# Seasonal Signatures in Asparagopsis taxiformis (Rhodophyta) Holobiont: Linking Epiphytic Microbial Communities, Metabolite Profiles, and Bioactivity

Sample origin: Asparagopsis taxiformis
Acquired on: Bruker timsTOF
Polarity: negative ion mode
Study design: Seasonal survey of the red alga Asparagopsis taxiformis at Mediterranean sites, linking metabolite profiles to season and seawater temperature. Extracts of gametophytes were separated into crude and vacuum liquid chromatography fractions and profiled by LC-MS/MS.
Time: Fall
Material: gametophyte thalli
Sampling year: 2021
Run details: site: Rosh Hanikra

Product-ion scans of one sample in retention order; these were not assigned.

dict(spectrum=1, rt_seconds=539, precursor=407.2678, masses=np.array([389.254, 407.265, 390.257, 391.251]), heights=np.array([100, 56, 29, 16]))

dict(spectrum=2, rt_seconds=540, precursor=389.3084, masses=np.array([126.905]), heights=np.array([100]))

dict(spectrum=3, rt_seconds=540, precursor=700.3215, masses=np.array([126.905, 312.290, 313.293, 641.575, 642.572, 476.279, 305.992, 516.291]), heights=np.array([100, 99, 38, 32, 29, 17, 16, 16]))

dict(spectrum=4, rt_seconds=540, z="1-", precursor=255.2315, masses=np.array([255.233, 237.222]), heights=np.array([100, 1]))

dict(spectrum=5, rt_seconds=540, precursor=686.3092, masses=np.array([126.904]), heights=np.array([100]))

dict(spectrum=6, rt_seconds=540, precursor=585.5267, masses=np.array([255.233, 256.237]), heights=np.array([100, 16]))

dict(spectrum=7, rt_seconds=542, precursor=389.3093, masses=np.array([329.290]), heights=np.array([100]))

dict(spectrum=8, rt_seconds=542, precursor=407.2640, masses=np.array([389.254, 407.263, 390.258, 391.246]), heights=np.array([100, 50, 42, 8]))

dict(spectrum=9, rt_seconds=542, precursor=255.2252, masses=np.array([255.233, 256.237, 257.239]), heights=np.array([100, 15, 1]))

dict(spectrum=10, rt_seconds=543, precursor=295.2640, masses=np.array([295.267, 238.914]), heights=np.array([100, 52]))

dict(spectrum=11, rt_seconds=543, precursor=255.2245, masses=np.array([255.233, 256.237, 257.241]), heights=np.array([100, 16, 2]))

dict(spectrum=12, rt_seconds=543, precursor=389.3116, masses=np.array([126.908, 293.161]), heights=np.array([100, 72]))

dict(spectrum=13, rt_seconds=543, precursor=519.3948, masses=np.array([473.385, 474.389]), heights=np.array([100, 80]))

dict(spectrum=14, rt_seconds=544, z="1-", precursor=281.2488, masses=np.array([281.250, 263.236]), heights=np.array([100, 3]))

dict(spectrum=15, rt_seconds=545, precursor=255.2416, masses=np.array([255.233]), heights=np.array([100]))

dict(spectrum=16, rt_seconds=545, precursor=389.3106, masses=np.array([329.289]), heights=np.array([100]))

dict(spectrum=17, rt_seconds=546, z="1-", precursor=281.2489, masses=np.array([281.249, 280.237]), heights=np.array([100, 1]))

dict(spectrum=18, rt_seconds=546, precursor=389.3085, masses=np.array([329.289]), heights=np.array([100]))

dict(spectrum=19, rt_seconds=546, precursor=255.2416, masses=np.array([237.225, 116.774]), heights=np.array([100, 52]))

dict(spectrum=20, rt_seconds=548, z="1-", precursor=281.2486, masses=np.array([281.248, 147.036]), heights=np.array([100, 1]))

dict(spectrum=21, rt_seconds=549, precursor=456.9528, masses=np.array([456.953, 126.906, 385.871]), heights=np.array([100, 22, 5]))

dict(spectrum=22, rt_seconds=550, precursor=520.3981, masses=np.array([473.386, 460.377]), heights=np.array([100, 61]))

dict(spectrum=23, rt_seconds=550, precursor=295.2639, masses=np.array([295.266, 237.099]), heights=np.array([100, 19]))

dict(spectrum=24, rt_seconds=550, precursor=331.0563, masses=np.array([331.058, 329.289, 126.905, 313.260, 312.281, 311.278]), heights=np.array([100, 82, 72, 25, 20, 19]))

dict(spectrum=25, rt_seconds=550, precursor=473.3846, masses=np.array([473.384, 219.089]), heights=np.array([100, 13]))

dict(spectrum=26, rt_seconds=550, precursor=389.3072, masses=np.array([329.284]), heights=np.array([100]))

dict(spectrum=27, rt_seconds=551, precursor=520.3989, masses=np.array([473.388, 474.387, 460.385, 112.984, 281.246]), heights=np.array([100, 84, 45, 32, 31]))

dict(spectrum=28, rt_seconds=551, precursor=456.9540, masses=np.array([456.954, 126.905]), heights=np.array([100, 48]))

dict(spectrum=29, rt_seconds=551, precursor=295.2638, masses=np.array([295.263]), heights=np.array([100]))

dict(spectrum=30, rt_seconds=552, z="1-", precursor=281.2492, masses=np.array([281.249, 221.964]), heights=np.array([100, 1]))

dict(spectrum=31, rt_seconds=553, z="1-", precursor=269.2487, masses=np.array([269.249]), heights=np.array([100]))

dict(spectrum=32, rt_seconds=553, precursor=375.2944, masses=np.array([281.244]), heights=np.array([100]))

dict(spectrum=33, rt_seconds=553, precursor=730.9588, masses=np.array([126.905, 255.232]), heights=np.array([100, 13]))

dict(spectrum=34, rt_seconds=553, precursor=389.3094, masses=np.array([329.290, 343.223]), heights=np.array([100, 60]))

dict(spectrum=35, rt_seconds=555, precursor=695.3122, masses=np.array([126.904, 695.309, 126.918, 658.427]), heights=np.array([100, 96, 21, 19]))

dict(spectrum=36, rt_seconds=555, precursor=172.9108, masses=np.array([136.938]), heights=np.array([100]))

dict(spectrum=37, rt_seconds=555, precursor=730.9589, masses=np.array([126.905, 255.233]), heights=np.array([100, 11]))

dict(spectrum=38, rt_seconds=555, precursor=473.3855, masses=np.array([473.382, 219.090]), heights=np.array([100, 26]))

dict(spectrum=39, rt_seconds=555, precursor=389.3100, masses=np.array([329.283]), heights=np.array([100]))

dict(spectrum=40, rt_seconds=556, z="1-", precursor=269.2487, masses=np.array([269.249]), heights=np.array([100]))

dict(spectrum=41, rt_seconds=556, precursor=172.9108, masses=np.array([128.585]), heights=np.array([100]))

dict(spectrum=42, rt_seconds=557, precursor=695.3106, masses=np.array([126.905, 695.309]), heights=np.array([100, 94]))

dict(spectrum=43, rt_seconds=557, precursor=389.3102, masses=np.array([329.284]), heights=np.array([100]))

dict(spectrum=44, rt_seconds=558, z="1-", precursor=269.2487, masses=np.array([269.248, 170.053]), heights=np.array([100, 4]))

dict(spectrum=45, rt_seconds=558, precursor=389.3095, masses=np.array([329.290]), heights=np.array([100]))

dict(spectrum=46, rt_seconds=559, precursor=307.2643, masses=np.array([307.264, 220.087]), heights=np.array([100, 36]))

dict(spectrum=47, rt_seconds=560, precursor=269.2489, masses=np.array([269.248]), heights=np.array([100]))

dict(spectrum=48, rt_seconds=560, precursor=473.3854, masses=np.array([473.386, 126.906, 387.277]), heights=np.array([100, 61, 28]))

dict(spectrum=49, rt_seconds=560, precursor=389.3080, masses=np.array([329.287]), heights=np.array([100]))

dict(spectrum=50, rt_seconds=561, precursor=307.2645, masses=np.array([307.266]), heights=np.array([100]))

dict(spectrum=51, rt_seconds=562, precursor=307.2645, masses=np.array([307.264, 307.238]), heights=np.array([100, 17]))

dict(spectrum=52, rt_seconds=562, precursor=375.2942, masses=np.array([281.247]), heights=np.array([100]))

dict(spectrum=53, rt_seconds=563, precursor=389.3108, masses=np.array([329.285]), heights=np.array([100]))

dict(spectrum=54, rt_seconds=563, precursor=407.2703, masses=np.array([389.257, 390.258, 389.285, 134.955]), heights=np.array([100, 21, 6, 6]))

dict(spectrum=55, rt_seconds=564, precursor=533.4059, masses=np.array([473.383, 126.905, 474.387, 475.387]), heights=np.array([100, 37, 31, 9]))

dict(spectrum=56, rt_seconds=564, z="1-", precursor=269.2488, masses=np.array([269.248]), heights=np.array([100]))

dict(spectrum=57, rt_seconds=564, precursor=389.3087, masses=np.array([329.286]), heights=np.array([100]))

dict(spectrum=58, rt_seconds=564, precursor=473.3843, masses=np.array([473.382, 126.907]), heights=np.array([100, 19]))

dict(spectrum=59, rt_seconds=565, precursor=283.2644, masses=np.array([283.265, 282.252]), heights=np.array([100, 70]))

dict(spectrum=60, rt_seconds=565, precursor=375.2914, masses=np.array([281.250]), heights=np.array([100]))

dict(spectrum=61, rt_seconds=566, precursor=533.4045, masses=np.array([473.384, 474.386, 126.905, 475.387, 192.069, 474.084, 387.279]), heights=np.array([100, 47, 42, 16, 11, 6, 5]))

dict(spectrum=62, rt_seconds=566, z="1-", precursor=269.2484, masses=np.array([269.248]), heights=np.array([100]))

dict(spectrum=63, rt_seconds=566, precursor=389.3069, masses=np.array([329.290]), heights=np.array([100]))

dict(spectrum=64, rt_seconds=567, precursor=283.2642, masses=np.array([283.264, 265.237]), heights=np.array([100, 14]))

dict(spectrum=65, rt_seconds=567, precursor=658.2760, masses=np.array([126.905]), heights=np.array([100]))

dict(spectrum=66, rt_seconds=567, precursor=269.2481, masses=np.array([269.249]), heights=np.array([100]))

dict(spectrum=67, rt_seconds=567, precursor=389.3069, masses=np.array([329.291]), heights=np.array([100]))

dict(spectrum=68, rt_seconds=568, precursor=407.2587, masses=np.array([389.254, 390.259]), heights=np.array([100, 43]))

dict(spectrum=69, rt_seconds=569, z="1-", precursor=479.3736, masses=np.array([126.905]), heights=np.array([100]))

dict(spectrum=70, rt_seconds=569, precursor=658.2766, masses=np.array([126.905]), heights=np.array([100]))

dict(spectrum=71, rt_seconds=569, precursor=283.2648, masses=np.array([283.266, 282.251]), heights=np.array([100, 67]))

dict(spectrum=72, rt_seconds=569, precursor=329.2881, masses=np.array([329.287, 311.279, 269.247, 313.258, 288.832, 283.266]), heights=np.array([100, 12, 11, 8, 3, 3]))

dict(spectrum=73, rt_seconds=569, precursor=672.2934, masses=np.array([126.905, 284.257, 282.280, 389.005]), heights=np.array([100, 46, 16, 16]))

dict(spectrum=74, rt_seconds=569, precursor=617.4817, masses=np.array([363.184, 126.905, 617.484, 601.454, 602.452, 364.187, 365.177, 532.372, 531.378, 253.218]), heights=np.array([100, 68, 60, 57, 40, 39, 38, 33, 30, 24]))

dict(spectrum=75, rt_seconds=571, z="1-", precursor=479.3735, masses=np.array([389.260]), heights=np.array([100]))

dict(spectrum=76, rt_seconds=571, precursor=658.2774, masses=np.array([126.905]), heights=np.array([100]))

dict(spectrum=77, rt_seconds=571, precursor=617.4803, masses=np.array([601.448, 126.904, 363.182, 531.371, 532.379, 602.452, 112.985, 364.184, 617.481, 165.058]), heights=np.array([100, 84, 71, 59, 40, 30, 28, 22, 19, 16]))

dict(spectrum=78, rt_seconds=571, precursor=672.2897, masses=np.array([126.904, 284.261, 468.254, 613.335, 363.176]), heights=np.array([100, 58, 18, 17, 15]))

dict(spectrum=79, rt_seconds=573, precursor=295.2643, masses=np.array([295.266, 238.909]), heights=np.array([100, 7]))

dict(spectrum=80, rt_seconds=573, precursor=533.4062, masses=np.array([473.386, 126.906, 474.389, 475.380]), heights=np.array([100, 31, 29, 10]))

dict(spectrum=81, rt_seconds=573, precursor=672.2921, masses=np.array([126.904, 284.261, 285.263, 611.339]), heights=np.array([100, 17, 8, 7]))

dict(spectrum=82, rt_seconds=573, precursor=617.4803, masses=np.array([531.375, 364.185, 126.905, 601.453, 363.185, 532.374, 602.449, 603.448, 617.482]), heights=np.array([100, 77, 74, 59, 52, 27, 22, 22, 15]))

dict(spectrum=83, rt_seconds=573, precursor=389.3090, masses=np.array([329.289]), heights=np.array([100]))

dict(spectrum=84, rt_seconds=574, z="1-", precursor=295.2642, masses=np.array([295.264]), heights=np.array([100]))

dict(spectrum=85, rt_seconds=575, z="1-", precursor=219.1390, masses=np.array([219.138]), heights=np.array([100]))

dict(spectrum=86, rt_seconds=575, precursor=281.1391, masses=np.array([281.248]), heights=np.array([100]))

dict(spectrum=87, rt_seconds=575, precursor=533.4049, masses=np.array([473.384, 474.388, 126.905, 475.390]), heights=np.array([100, 53, 23, 9]))

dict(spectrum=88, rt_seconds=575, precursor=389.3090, masses=np.array([329.289, 295.265]), heights=np.array([100, 80]))

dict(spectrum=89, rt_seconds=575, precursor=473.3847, masses=np.array([473.384, 219.087]), heights=np.array([100, 12]))

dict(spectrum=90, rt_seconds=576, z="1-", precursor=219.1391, masses=np.array([219.140, 174.842]), heights=np.array([100, 16]))

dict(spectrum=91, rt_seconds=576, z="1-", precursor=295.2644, masses=np.array([295.263]), heights=np.array([100]))

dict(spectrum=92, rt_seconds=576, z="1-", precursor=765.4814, masses=np.array([765.483, 126.905]), heights=np.array([100, 63]))

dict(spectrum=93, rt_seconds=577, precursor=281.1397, masses=np.array([237.219]), heights=np.array([100]))

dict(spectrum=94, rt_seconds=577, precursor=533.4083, masses=np.array([473.385, 474.386, 126.905, 475.387]), heights=np.array([100, 28, 21, 7]))

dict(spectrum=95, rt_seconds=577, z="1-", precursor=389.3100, masses=np.array([329.290]), heights=np.array([100]))

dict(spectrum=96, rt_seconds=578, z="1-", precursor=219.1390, masses=np.array([219.138]), heights=np.array([100]))

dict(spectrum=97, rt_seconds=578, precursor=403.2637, masses=np.array([403.263, 287.169, 369.226]), heights=np.array([100, 10, 9]))

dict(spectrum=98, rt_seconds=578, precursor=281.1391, masses=np.array([236.238]), heights=np.array([100]))

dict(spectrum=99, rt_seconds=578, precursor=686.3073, masses=np.array([641.577, 126.905, 312.295]), heights=np.array([100, 80, 64]))

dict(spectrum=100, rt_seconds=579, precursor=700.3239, masses=np.array([641.572, 312.292, 642.577, 313.296, 126.905, 476.272, 399.478, 314.302, 265.148, 643.559]), heights=np.array([100, 90, 66, 36, 22, 19, 14, 13, 12, 11]))
